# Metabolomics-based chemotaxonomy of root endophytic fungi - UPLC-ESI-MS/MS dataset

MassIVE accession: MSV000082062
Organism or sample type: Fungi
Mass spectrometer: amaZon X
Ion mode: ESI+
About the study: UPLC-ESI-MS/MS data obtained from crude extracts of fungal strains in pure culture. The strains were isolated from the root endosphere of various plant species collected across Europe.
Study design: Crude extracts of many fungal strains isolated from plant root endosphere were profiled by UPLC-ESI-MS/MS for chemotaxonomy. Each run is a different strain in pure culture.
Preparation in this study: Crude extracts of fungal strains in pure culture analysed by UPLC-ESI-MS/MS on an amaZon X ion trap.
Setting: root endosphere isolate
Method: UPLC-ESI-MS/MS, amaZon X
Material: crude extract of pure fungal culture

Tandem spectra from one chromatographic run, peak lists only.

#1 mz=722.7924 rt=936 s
-----
[235.916,153]
[297.209,51]
[355.019,46]
[363.104,53]
[442.143,1000]
[442.943,51]
[443.202,176]
[456.268,48]
[460.182,392]
[461.191,124]
[466.241,42]
[480.243,375]
[481.207,98]
[498.229,173]
[526.615,53]
[613.272,63]
[640.180,174]
[641.331,61]
-----

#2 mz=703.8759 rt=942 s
-----
[284.845,70]
[328.928,77]
[375.178,104]
[389.006,600]
[419.028,407]
[420.055,252]
[437.059,83]
[475.022,71]
[543.304,79]
[567.992,98]
[569.295,1000]
[570.265,155]
[584.522,64]
[591.238,196]
[634.272,72]
[684.314,153]
[685.365,495]
[701.528,234]
-----

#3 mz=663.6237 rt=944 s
-----
[336.017,112]
[380.172,97]
[413.084,67]
[449.005,142]
[452.324,69]
[481.078,61]
[489.164,91]
[495.132,167]
[496.018,172]
[496.270,64]
[549.141,282]
[549.288,113]
[551.162,908]
[552.056,83]
[607.348,1000]
[608.453,128]
[643.149,54]
[647.261,110]
-----

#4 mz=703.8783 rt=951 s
-----
[210.053,228]
[228.737,271]
[264.959,260]
[364.076,726]
[365.205,248]
[418.929,410]
[503.134,232]
[504.209,253]
[566.104,644]
[577.013,294]
[591.214,433]
[592.273,332]
[616.487,394]
[635.362,1000]
[636.447,579]
[654.992,459]
[667.366,436]
[685.510,297]
-----

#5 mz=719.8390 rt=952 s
-----
[250.053,59]
[266.959,47]
[365.022,73]
[427.086,52]
[441.034,115]
[441.948,88]
[497.120,1000]
[498.129,397]
[537.086,63]
[573.459,49]
[605.334,61]
[626.053,41]
[634.398,62]
[635.327,65]
[638.400,165]
[640.084,92]
[661.303,78]
[700.545,43]
-----

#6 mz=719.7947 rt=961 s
-----
[255.084,720]
[379.991,286]
[438.023,420]
[438.993,384]
[465.060,233]
[489.336,314]
[497.052,1000]
[542.428,276]
[561.999,400]
[573.368,305]
[577.266,313]
[577.529,256]
[631.272,395]
[634.960,274]
[635.462,707]
[651.606,519]
[672.267,617]
[699.990,369]
-----

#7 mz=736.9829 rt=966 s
-----
[236.034,244]
[237.071,27]
[369.106,19]
[412.266,20]
[456.217,1000]
[457.222,345]
[458.214,23]
[474.244,594]
[475.221,137]
[476.202,12]
[480.217,738]
[481.186,156]
[482.264,35]
[498.221,176]
[499.217,54]
[654.345,10]
-----

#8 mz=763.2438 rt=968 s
-----
[236.070,151]
[301.941,53]
[480.207,524]
[481.227,175]
[482.208,417]
[483.284,126]
[498.262,224]
[500.261,296]
[621.479,67]
[664.394,61]
[672.517,197]
[673.531,610]
[674.444,82]
[681.368,1000]
[682.372,561]
[683.193,162]
[686.455,52]
[701.596,77]
-----

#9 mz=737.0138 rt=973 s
-----
[236.053,185]
[237.061,20]
[369.128,20]
[412.216,18]
[456.221,1000]
[457.186,260]
[458.232,36]
[474.240,432]
[475.273,109]
[476.243,10]
[480.221,515]
[481.236,123]
[482.269,21]
[498.236,157]
[499.227,40]
[539.392,11]
-----

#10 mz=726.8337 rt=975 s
-----
[278.910,161]
[414.031,75]
[544.479,129]
[548.343,90]
[559.210,206]
[561.367,127]
[562.304,125]
[580.522,146]
[589.366,101]
[641.504,90]
[661.361,182]
[662.365,72]
[664.441,140]
[665.504,223]
[681.225,420]
[681.484,1000]
[682.376,822]
[684.493,135]
-----

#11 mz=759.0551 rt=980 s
-----
[393.109,28]
[394.084,18]
[417.245,32]
[430.960,25]
[437.209,24]
[445.125,23]
[479.146,20]
[480.316,39]
[497.024,19]
[543.334,23]
[671.511,1000]
[672.537,482]
[673.520,58]
[685.617,28]
[699.524,89]
[700.387,135]
[701.485,24]
[714.517,36]
-----

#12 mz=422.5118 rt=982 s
-----
[119.051,11]
[134.066,183]
[161.958,11]
[296.152,50]
[322.163,38]
[323.186,70]
[336.131,1000]
[336.994,137]
[337.170,153]
[338.303,35]
[349.975,35]
[350.192,76]
[351.130,125]
[352.142,66]
[364.303,32]
[377.053,20]
[380.084,12]
[405.022,100]
-----

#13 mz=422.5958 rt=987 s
-----
[119.949,58]
[130.990,51]
[134.080,99]
[148.067,49]
[162.022,28]
[163.084,64]
[182.909,56]
[208.860,13]
[210.114,18]
[322.025,207]
[322.217,102]
[336.059,1000]
[337.179,376]
[349.989,26]
[350.204,68]
[351.022,88]
[364.182,47]
[379.271,32]
-----

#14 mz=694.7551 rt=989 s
-----
[271.928,35]
[414.093,189]
[415.045,36]
[436.928,31]
[442.047,604]
[443.049,121]
[552.248,255]
[553.214,132]
[624.387,60]
[625.405,50]
[632.491,43]
[638.333,75]
[638.643,33]
[639.491,47]
[658.452,38]
[666.455,1000]
[667.454,274]
[668.426,68]
-----

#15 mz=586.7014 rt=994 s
-----
[276.959,15]
[317.173,19]
[330.084,13]
[335.006,19]
[370.938,28]
[386.178,13]
[474.150,690]
[475.206,280]
[497.116,16]
[502.436,32]
[530.248,1000]
[531.228,259]
[532.495,11]
[544.494,18]
[550.034,12]
[566.675,16]
[567.255,16]
[567.396,11]
-----

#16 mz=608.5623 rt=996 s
-----
[226.814,651]
[345.991,415]
[352.022,505]
[366.180,373]
[393.055,323]
[396.272,301]
[425.928,285]
[443.959,241]
[444.803,720]
[452.147,319]
[495.177,231]
[561.334,224]
[563.116,506]
[588.237,1000]
[589.777,443]
[590.492,399]
[591.931,274]
[606.291,372]
-----

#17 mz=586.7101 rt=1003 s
-----
[176.824,88]
[297.240,70]
[331.147,80]
[370.990,146]
[372.147,64]
[373.210,64]
[404.116,169]
[446.084,74]
[474.159,1000]
[474.990,64]
[487.178,69]
[530.224,961]
[531.319,242]
[536.178,145]
[541.212,99]
[566.397,166]
[566.964,98]
[584.485,103]
-----

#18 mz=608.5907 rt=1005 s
-----
[226.916,1000]
[228.068,427]
[228.854,336]
[307.022,119]
[324.115,117]
[336.053,158]
[442.949,597]
[445.022,126]
[455.741,81]
[460.147,129]
[510.022,93]
[524.978,545]
[527.056,171]
[548.409,231]
[561.150,135]
[562.116,83]
[589.356,308]
[606.542,531]
-----

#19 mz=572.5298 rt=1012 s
-----
[182.959,119]
[257.167,151]
[261.093,139]
[280.180,255]
[287.053,112]
[308.995,146]
[347.118,155]
[359.022,167]
[370.961,1000]
[371.991,168]
[487.832,118]
[525.335,198]
[536.456,220]
[552.872,200]
[553.339,298]
[554.249,422]
[554.510,472]
[555.309,457]
-----

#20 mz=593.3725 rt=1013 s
-----
[168.834,468]
[312.115,908]
[338.916,347]
[368.085,471]
[398.147,309]
[432.742,402]
[434.053,346]
[449.119,866]
[475.053,638]
[508.991,345]
[513.243,635]
[533.284,373]
[536.865,397]
[558.178,374]
[573.414,1000]
[574.201,557]
[575.496,352]
[576.647,310]
-----

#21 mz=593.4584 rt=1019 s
-----
[245.928,196]
[258.897,376]
[284.030,1000]
[313.271,135]
[338.084,189]
[355.113,123]
[360.052,131]
[368.991,213]
[370.210,266]
[390.052,105]
[433.989,118]
[463.271,240]
[523.334,155]
[526.333,117]
[547.398,136]
[573.427,214]
[574.524,289]
[591.272,224]
-----

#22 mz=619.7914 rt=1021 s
-----
[238.929,799]
[269.155,1000]
[277.045,316]
[292.115,334]
[308.959,336]
[415.053,306]
[439.057,602]
[449.116,669]
[456.865,396]
[500.179,393]
[513.272,310]
[533.147,370]
[547.272,813]
[553.621,879]
[557.586,751]
[562.866,417]
[600.230,534]
[603.280,601]
-----

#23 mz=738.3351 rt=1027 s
-----
[259.217,332]
[276.157,812]
[277.067,154]
[294.214,91]
[300.214,109]
[301.189,96]
[396.176,153]
[456.266,347]
[457.119,108]
[474.195,118]
[480.258,126]
[498.311,73]
[558.427,1000]
[559.465,239]
[560.454,222]
[561.409,133]
[576.470,494]
[616.387,105]
-----

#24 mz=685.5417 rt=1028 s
-----
[428.825,1000]
[429.852,915]
[456.116,260]
[488.240,336]
[502.396,279]
[511.391,430]
[545.291,378]
[591.334,374]
[597.134,289]
[601.223,436]
[605.225,285]
[618.368,349]
[621.429,416]
[630.460,407]
[641.328,444]
[666.995,231]
[668.274,660]
[669.314,561]
-----

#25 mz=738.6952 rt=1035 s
-----
[236.054,47]
[259.138,252]
[276.163,646]
[277.146,143]
[294.170,91]
[300.138,104]
[396.235,100]
[456.264,184]
[457.246,48]
[474.205,83]
[480.146,37]
[558.445,1000]
[559.453,267]
[560.469,277]
[561.503,76]
[576.406,384]
[577.421,69]
[616.388,46]
-----

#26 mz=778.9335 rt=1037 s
-----
[301.067,80]
[401.147,76]
[453.303,81]
[496.210,1000]
[497.183,267]
[524.146,92]
[581.425,99]
[598.508,347]
[599.457,131]
[616.405,112]
[616.584,162]
[617.493,113]
[659.397,258]
[660.277,90]
[699.428,92]
[760.417,118]
[760.629,129]
[761.768,104]
-----

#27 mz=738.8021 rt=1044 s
-----
[259.141,186]
[260.102,36]
[276.167,477]
[277.216,117]
[294.138,44]
[300.166,119]
[396.215,112]
[456.206,67]
[457.151,26]
[474.230,28]
[480.248,53]
[546.393,34]
[558.451,1000]
[559.411,297]
[560.465,199]
[561.550,66]
[576.466,350]
[577.417,107]
-----

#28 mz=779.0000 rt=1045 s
-----
[348.136,88]
[478.228,68]
[479.198,61]
[496.180,1000]
[497.169,191]
[506.082,83]
[524.158,115]
[575.210,45]
[582.341,44]
[598.427,192]
[599.415,78]
[616.486,265]
[617.438,94]
[618.343,43]
[659.309,88]
[659.464,74]
[760.515,174]
[761.335,50]
-----

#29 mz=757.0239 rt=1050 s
-----
[558.510,78]
[559.440,14]
[576.460,242]
[577.169,24]
[577.453,92]
[594.639,10]
[737.094,11]
[737.617,20]
[738.572,1000]
[739.492,292]
-----

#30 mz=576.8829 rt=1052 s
-----
[231.022,94]
[259.163,543]
[276.144,483]
[277.194,98]
[294.141,106]
[300.203,236]
[319.688,96]
[338.205,143]
[352.106,106]
[377.969,113]
[390.272,57]
[396.017,172]
[396.358,89]
[492.500,63]
[546.325,109]
[555.838,58]
[558.435,1000]
[559.522,515]
-----
